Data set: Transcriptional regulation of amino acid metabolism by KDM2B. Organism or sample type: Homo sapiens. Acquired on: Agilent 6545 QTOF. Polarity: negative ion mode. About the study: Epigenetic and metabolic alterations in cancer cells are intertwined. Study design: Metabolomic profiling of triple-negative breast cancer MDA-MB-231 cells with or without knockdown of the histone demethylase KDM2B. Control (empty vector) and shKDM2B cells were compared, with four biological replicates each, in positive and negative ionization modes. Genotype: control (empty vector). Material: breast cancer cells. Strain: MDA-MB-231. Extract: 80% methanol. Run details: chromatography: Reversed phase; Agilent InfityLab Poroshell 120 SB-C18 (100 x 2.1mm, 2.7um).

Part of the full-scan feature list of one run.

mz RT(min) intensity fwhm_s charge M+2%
197.8070 0.09 2.3e6 36 1 47
195.8102 0.09 1.9e6 31 1 -
105.0178 0.78 1.7e6 55 - -
148.9484 1.00 1.2e6 5 1 41
174.9552 1.00 3.9e6 6 - -
288.9361 1.00 2.1e6 4 1 14
130.9822 1.00 2.1e6 5 1 14
386.9396 1.00 2.0e6 3 1 38
402.9161 1.00 9.4e5 3 1 26
218.9987 1.00 6.1e5 4 1 13
262.9298 1.00 6.0e5 4 1 55
170.8322 1.00 3.9e5 4 - -
158.9776 1.01 2.2e7 5 1 15
272.9592 1.01 7.9e6 3 1 28
188.9879 1.01 1.5e6 4 1 -
340.9464 1.03 1.8e6 3 - -
226.9653 1.04 6.3e6 3 1 13
294.9537 1.04 5.2e6 4 1 13
408.9335 1.04 1.3e6 2 - -
544.9091 1.04 9.6e5 3 1 28
476.9217 1.04 9.3e5 3 1 -
242.9432 1.04 7.5e5 3 - -
612.8969 1.04 7.2e5 3 1 31
310.9313 1.04 5.6e5 3 - -
362.9410 1.05 6.5e6 3 1 13
430.9289 1.05 2.7e6 3 1 13
498.9168 1.05 2.2e6 3 1 -
142.9947 1.05 2.0e6 3 - -
566.9025 1.05 2.0e6 3 1 15
634.8906 1.05 1.6e6 3 1 15
378.9176 1.05 6.4e5 3 - -
173.0055 1.05 6.1e5 3 - -
680.8830 1.05 5.8e5 3 1 -
446.9044 1.05 5.1e5 3 - -
514.8916 1.05 5.0e5 3 - -
650.8675 1.05 4.9e5 3 1 -
210.9828 1.05 4.8e5 3 - -
702.8797 1.06 1.2e6 3 1 15
770.8644 1.06 9.0e5 3 1 16
278.9709 1.06 7.6e5 3 - -
346.9586 1.06 7.5e5 3 - -
679.8812 1.06 6.6e5 3 - -
747.8676 1.06 6.6e5 3 1 -
713.8762 1.06 6.5e5 3 1 -
781.8605 1.06 6.4e5 3 1 -
838.8530 1.06 6.2e5 3 1 21
414.9462 1.06 6.2e5 3 - -
482.9329 1.06 5.8e5 3 - -
645.8882 1.06 5.0e5 3 - -
550.9218 1.06 5.0e5 3 - -
582.8791 1.06 4.9e5 3 1 -
718.8552 1.06 4.3e5 4 1 15
906.8415 1.06 4.3e5 3 1 -
789.8491 1.06 4.2e5 3 - -
721.8633 1.06 4.1e5 3 - -
618.9098 1.06 4.1e5 3 - -
687.8699 1.06 3.9e5 3 - -
248.9600 1.07 2.2e7 4 1 2
316.9475 1.07 1.9e7 4 1 2
384.9348 1.07 1.5e7 4 1 -
452.9234 1.07 1.2e7 3 1 4
520.9098 1.07 9.6e6 3 1 4
588.8969 1.07 8.9e6 3 1 4
656.8863 1.07 6.7e6 3 1 3
724.8712 1.07 5.1e6 3 1 4
792.8615 1.07 3.7e6 3 1 5
860.8458 1.07 2.1e6 3 1 6
690.8793 1.07 1.8e6 3 - -
604.8703 1.07 1.7e6 3 - -
468.8968 1.07 1.6e6 4 - -
536.8851 1.07 1.6e6 3 - -
400.9096 1.07 1.5e6 3 1 -
740.8462 1.07 1.3e6 3 - -
758.8651 1.07 1.3e6 3 1 -
672.8597 1.07 1.3e6 3 - -
622.8905 1.07 1.3e6 3 - -
928.8360 1.07 1.2e6 3 1 -
808.8324 1.07 9.9e5 3 - -
732.8592 1.07 9.9e5 3 1 -
664.8713 1.07 8.5e5 3 - -
766.8540 1.07 8.4e5 3 1 -
698.8667 1.07 7.8e5 3 1 -
876.8221 1.07 7.2e5 3 - -
868.8357 1.07 6.3e5 2 1 -
630.8772 1.07 6.3e5 2 1 -
902.8268 1.07 5.4e5 3 - -
834.8405 1.07 5.0e5 3 - -
815.8546 1.07 4.7e5 3 - -
944.8051 1.07 4.6e5 3 - -
883.8458 1.07 4.1e5 3 1 -
755.8553 1.07 4.1e5 3 - -
759.3660 1.07 3.6e5 3 2 -
554.9049 1.07 3.3e5 3 - -
112.9843 1.08 4.7e7 5 1 1
180.9722 1.08 1.0e7 4 1 1
338.9887 1.08 5.1e6 3 - -
360.9704 1.08 1.5e6 3 - -
332.9222 1.08 1.5e6 3 - -
264.9344 1.08 1.1e6 3 - -
428.9585 1.08 9.8e5 3 - -
128.9582 1.08 5.3e5 4 - -
266.9055 1.10 6.2e5 3 - -
96.9681 1.11 9.8e7 2 - -
164.9561 1.11 2.6e7 3 - -
194.9458 1.11 1.1e7 2 - -
232.9439 1.11 9.5e6 3 - -
284.9162 1.11 7.5e6 2 - -
176.9348 1.11 5.1e6 3 - -
142.9741 1.11 3.9e6 2 - -
312.8849 1.11 1.8e6 2 - -
198.9171 1.11 1.4e6 3 - -
98.9724 1.11 9.6e5 2 - -
216.9278 1.12 1.5e7 2 - -
222.9152 1.12 5.2e6 3 - -
224.9122 1.12 1.7e6 3 - -
302.8566 1.12 1.1e6 2 - -
132.9451 1.12 9.9e5 2 - -
170.9432 1.12 9.4e5 3 - -
304.8537 1.12 6.9e5 2 - -
362.8114 1.12 4.5e5 2 - -
234.8686 1.13 2.1e6 8 - -
236.8656 1.13 1.3e6 8 - -
340.8298 1.13 8.9e5 3 - -
102.9554 1.16 1.2e7 5 - -
278.8299 1.16 6.5e6 3 - -
276.8324 1.16 5.4e6 3 - -
104.9523 1.16 4.6e6 5 - -
218.8734 1.16 4.2e6 4 - -
220.8703 1.16 4.2e6 3 - -
336.7886 1.16 3.7e6 3 - -
280.8268 1.16 3.1e6 3 - -
160.9144 1.16 2.6e6 4 - -
338.7848 1.16 2.4e6 3 - -
334.7909 1.16 2.1e6 3 - -
394.7474 1.16 2.1e6 3 - -
452.7063 1.16 1.9e6 3 - -
396.7433 1.16 1.6e6 3 - -
510.6651 1.16 1.3e6 3 - -
512.6610 1.16 1.2e6 3 - -
570.6208 1.16 1.1e6 3 - -
470.6981 1.16 7.4e5 5 - -
586.6157 1.16 6.8e5 4 - -
628.5807 1.16 6.4e5 3 - -
515.6453 1.16 6.1e5 4 - -
457.6858 1.16 4.9e5 3 - -
545.6229 1.16 4.2e5 3 - -
646.5716 1.16 4.0e5 3 - -
694.4800 1.16 3.9e5 3 - -
493.6545 1.16 3.7e5 4 - -
546.6243 1.16 3.5e5 3 - -
600.5927 1.16 3.4e5 3 - -
92.9266 1.18 1.0e8 5 - -
94.9235 1.18 7.7e7 5 - -
268.8007 1.18 1.8e7 4 - -
150.8856 1.18 1.5e7 5 - -
152.8825 1.18 1.5e7 5 - -
270.7982 1.18 1.3e7 3 - -
266.8042 1.18 1.2e7 4 - -
210.8418 1.18 1.1e7 5 - -
208.8445 1.18 8.2e6 4 - -
326.7591 1.18 6.7e6 4 - -
384.7181 1.18 4.3e6 4 - -
444.6743 1.18 3.4e6 3 - -
284.7748 1.18 2.6e6 4 - -
108.9005 1.18 2.4e6 5 - -
500.6360 1.18 2.4e6 3 1 -
446.6712 1.18 2.2e6 3 - -
454.7026 1.18 1.8e6 3 - -
162.9115 1.18 1.7e6 4 - -
110.8975 1.18 1.6e6 5 - -
286.7721 1.18 1.5e6 3 - -
282.7775 1.18 1.5e6 3 - -
342.7333 1.18 1.2e6 4 - -
392.7509 1.18 1.2e6 3 - -
410.7414 1.18 1.1e6 6 - -
618.5494 1.18 1.0e6 3 - -
576.5654 1.18 1.0e6 4 - -
450.7105 1.18 9.8e5 3 - -
226.8159 1.18 9.8e5 4 - -
402.6895 1.18 9.8e5 3 - -
578.5634 1.18 9.7e5 3 - -
794.4253 1.18 9.7e5 3 - -
344.7304 1.18 9.4e5 3 - -
468.6999 1.18 9.3e5 5 - -
400.6926 1.18 9.0e5 4 - -
518.6075 1.18 8.8e5 3 - -
460.6481 1.18 8.5e5 4 - -
796.4199 1.18 8.5e5 3 - -
352.7829 1.18 8.3e5 6 - -
498.6391 1.18 8.1e5 3 - -
792.4275 1.18 8.0e5 3 - -
458.6507 1.18 7.8e5 4 - -
574.5687 1.18 7.6e5 4 - -
224.8188 1.18 7.4e5 3 - -
526.6592 1.18 7.4e5 5 - -
486.6664 1.18 6.8e5 5 - -
678.5049 1.18 6.6e5 3 - -
397.7304 1.18 6.5e5 5 - -
520.6044 1.18 6.4e5 3 - -
408.7456 1.18 6.3e5 5 - -
516.6102 1.18 6.2e5 3 - -
556.5972 1.18 6.1e5 3 - -
616.5527 1.18 5.7e5 4 - -
676.5087 1.18 5.6e5 3 - -
584.6193 1.18 5.5e5 5 1 -
644.5759 1.18 5.4e5 4 - -
544.6264 1.18 5.4e5 4 - -
168.8565 1.18 5.1e5 4 - -
166.8593 1.18 4.9e5 5 - -
810.3960 1.18 4.9e5 3 - -
634.5232 1.18 4.7e5 3 - -
812.3944 1.18 4.6e5 3 - -
624.5865 1.18 4.4e5 3 - -
680.5027 1.18 4.4e5 3 - -
399.7266 1.18 4.1e5 5 - -
588.6121 1.18 4.1e5 3 - -
494.6526 1.18 4.0e5 3 - -
642.5789 1.18 3.9e5 4 - -
405.7171 1.18 3.8e5 4 - -
523.6317 1.18 3.7e5 3 - -
495.6506 1.18 3.4e5 3 - -
602.5874 1.18 3.4e5 3 - -
808.4009 1.18 3.4e5 2 - -
466.7040 1.18 3.3e5 4 - -
328.7570 1.19 5.6e6 3 - -
324.7625 1.19 3.9e6 4 - -
502.6333 1.19 3.2e6 3 - -
442.6775 1.19 3.2e6 3 - -
560.5922 1.19 3.2e6 3 - -
562.5885 1.19 2.8e6 3 - -
558.5942 1.19 2.1e6 3 - -
382.7218 1.19 1.8e6 3 - -
564.5857 1.19 1.5e6 3 - -
440.6795 1.19 1.1e6 3 - -
448.7156 1.19 9.6e5 3 - -
528.6567 1.19 7.7e5 5 - -
350.7859 1.19 6.6e5 5 - -
485.6677 1.19 6.3e5 4 - -
798.4167 1.19 5.7e5 3 - -
543.6255 1.19 4.8e5 3 - -
369.7491 1.19 4.5e5 5 - -
513.6474 1.19 4.0e5 3 - -
551.6123 1.19 4.0e5 3 - -
573.6028 1.19 3.9e5 3 - -
487.6638 1.19 3.6e5 3 - -
145.0608 1.20 7.7e6 3 - -
330.8010 1.20 4.1e6 5 - -
388.7595 1.20 3.4e6 5 - -
401.8590 1.20 1.0e6 3 - -
260.9789 1.20 9.7e5 3 - -
203.0198 1.20 9.2e5 4 - -
399.8627 1.20 9.1e5 3 - -
262.9758 1.20 7.4e5 3 - -
341.9035 1.20 7.2e5 4 - -
459.8188 1.20 7.1e5 3 - -
457.8215 1.20 4.7e5 3 - -
318.9379 1.20 4.7e5 3 - -
346.7746 1.20 4.7e5 5 - -
320.9343 1.20 4.6e5 3 - -
517.7765 1.20 4.1e5 3 - -
393.9082 1.20 3.6e5 3 - -
297.8832 1.20 3.4e5 3 - -
215.0324 1.21 7.0e7 4 1 34
204.0036 1.21 1.1e7 4 1 31
212.8863 1.21 1.0e7 4 - -
272.8427 1.21 6.5e6 7 - -
225.9857 1.21 4.9e6 3 1 37
124.0059 1.21 2.8e6 4 - -
283.9447 1.21 2.5e6 4 - -
80.9734 1.21 2.4e6 6 - -
261.9631 1.21 2.3e6 3 - -
285.9418 1.21 1.6e6 4 - -
263.9605 1.21 1.4e6 3 - -
168.0421 1.21 1.3e6 4 - -
195.0502 1.21 1.2e6 5 - -
132.0289 1.21 1.2e6 4 - -
181.0374 1.21 9.0e5 3 - -
319.9212 1.21 8.6e5 3 - -
343.9004 1.21 8.6e5 3 - -
292.0719 1.21 7.9e5 4 - -
405.9006 1.21 7.5e5 3 - -
187.0371 1.21 6.8e5 3 - -
219.0446 1.21 6.5e5 4 - -
321.9183 1.21 6.4e5 4 - -
220.0320 1.21 6.0e5 4 - -
288.8167 1.21 5.9e5 5 - -
521.8180 1.21 5.4e5 3 - -
463.8599 1.21 5.2e5 3 - -
280.0355 1.21 4.5e5 3 - -
245.0432 1.21 4.0e5 6 - -
441.8767 1.21 3.8e5 3 - -
275.9939 1.21 3.8e5 3 - -
439.8808 1.21 3.6e5 3 - -
96.9681 1.22 6.8e7 6 1 1
146.0447 1.22 6.4e7 4 1 1
154.9270 1.22 2.8e7 6 - -
132.9450 1.22 1.4e7 5 - -
135.0287 1.22 9.2e6 5 1 1
156.9243 1.22 8.6e6 6 - -
266.0049 1.22 6.1e6 3 1 -
244.0223 1.22 3.2e6 3 - -
128.0341 1.22 2.2e6 4 - -
102.0545 1.22 2.1e6 4 - -
82.9704 1.22 2.1e6 6 - -
248.8630 1.22 1.9e6 5 - -
334.8432 1.22 1.9e6 5 - -
250.8607 1.22 1.8e6 5 - -
392.8018 1.22 1.6e6 5 - -
287.9867 1.22 1.5e6 3 - -
323.9632 1.22 1.5e6 3 - -
345.9447 1.22 1.3e6 3 - -
403.9033 1.22 1.2e6 3 - -
381.9223 1.22 1.1e6 4 - -
450.7596 1.22 1.1e6 4 - -
136.9165 1.22 1.0e6 6 - -
277.0324 1.22 1.0e6 3 - -
443.9217 1.22 8.9e5 3 - -
118.0495 1.22 7.6e5 10 - -
383.9194 1.22 7.5e5 3 - -
334.9916 1.22 6.8e5 4 - -
170.9010 1.22 6.7e5 5 - -
326.1088 1.22 5.8e5 3 - -
315.0813 1.22 5.6e5 3 - -
323.0787 1.22 5.1e5 3 - -
312.8611 1.22 5.1e5 5 - -
367.1042 1.22 4.8e5 3 - -
465.9034 1.22 4.3e5 3 - -
407.9451 1.22 4.2e5 3 - -
325.9606 1.22 3.9e5 3 - -
228.8605 1.22 3.7e5 5 - -
172.8981 1.22 3.4e5 4 - -
194.9457 1.23 8.1e6 5 - -
216.9277 1.23 6.5e6 4 - -
126.9037 1.23 5.1e6 4 - -
274.8868 1.23 4.9e6 4 - -
336.8869 1.23 2.0e6 4 - -
314.9050 1.23 2.0e6 4 - -
176.9347 1.23 1.9e6 4 - -
142.9740 1.23 1.6e6 6 - -
385.9629 1.23 1.5e6 3 - -
276.8838 1.23 1.4e6 4 - -
394.8461 1.23 1.4e6 4 - -
252.9046 1.23 1.4e6 4 - -
363.9812 1.23 1.3e6 3 - -
310.8640 1.23 8.7e5 5 - -
452.8045 1.23 7.8e5 4 - -
434.8652 1.23 6.6e5 3 - -
456.8457 1.23 5.4e5 3 - -
412.8817 1.23 5.3e5 3 - -
198.9172 1.23 5.0e5 5 - -
196.8419 1.23 4.7e5 5 - -
396.8421 1.23 4.5e5 4 - -
505.9233 1.23 4.3e5 3 - -
254.9018 1.23 4.2e5 5 - -
512.7596 1.23 4.2e5 5 - -
184.9846 1.24 1.2e6 7 - -
454.8009 1.24 5.1e5 4 - -
514.8055 1.24 3.4e5 3 - -
308.0990 1.25 1.8e6 5 1 -
166.9739 1.27 1.5e6 7 - -
726.0338 1.27 1.1e6 6 1 7
130.0609 1.27 4.9e5 4 - -
88.0389 1.27 3.9e5 4 - -
166.0379 1.27 3.5e5 4 - -
606.0750 1.28 1.3e7 9 1 5
256.0589 1.28 8.4e6 6 1 34
628.0570 1.28 2.9e6 9 1 -
195.8101 1.28 2.0e6 5 - -
168.9898 1.28 1.5e6 6 1 -
199.8043 1.28 1.2e6 6 - -
686.0165 1.28 1.1e6 8 - -
748.0171 1.28 7.5e5 8 1 -
743.9738 1.28 4.1e5 9 - -
805.9759 1.28 3.6e5 8 1 28
197.8070 1.29 2.8e6 6 - -
160.8408 1.29 1.8e6 7 - -
162.8380 1.29 1.8e6 7 - -
164.8350 1.29 5.9e5 7 - -
688.0106 1.29 3.4e5 9 - -
177.0329 1.30 2.1e6 3 1 -
160.0605 1.30 7.5e5 4 - -
213.0101 1.30 4.2e5 3 - -
338.9886 1.34 5.0e5 15 - -
347.0750 1.34 4.6e5 6 1 38
585.9290 1.38 5.8e5 13 - -
607.9116 1.38 4.1e5 4 - -
236.0232 1.38 3.6e5 6 - -
565.0471 1.39 7.0e5 17 - -
563.9213 1.39 5.2e5 3 - -
565.9196 1.39 3.9e5 3 - -
426.0226 1.41 4.6e7 3 1 2
558.0643 1.41 7.4e6 3 1 4
105.0179 1.41 4.6e6 3 1 -
527.9713 1.41 3.6e6 12 1 3
483.9813 1.41 2.9e6 3 1 30
402.9944 1.41 1.8e6 15 1 -
494.0090 1.41 1.6e6 3 1 -
448.0040 1.41 1.6e6 3 1 -
322.0444 1.41 1.5e6 3 - -
523.9985 1.41 9.2e5 3 - -
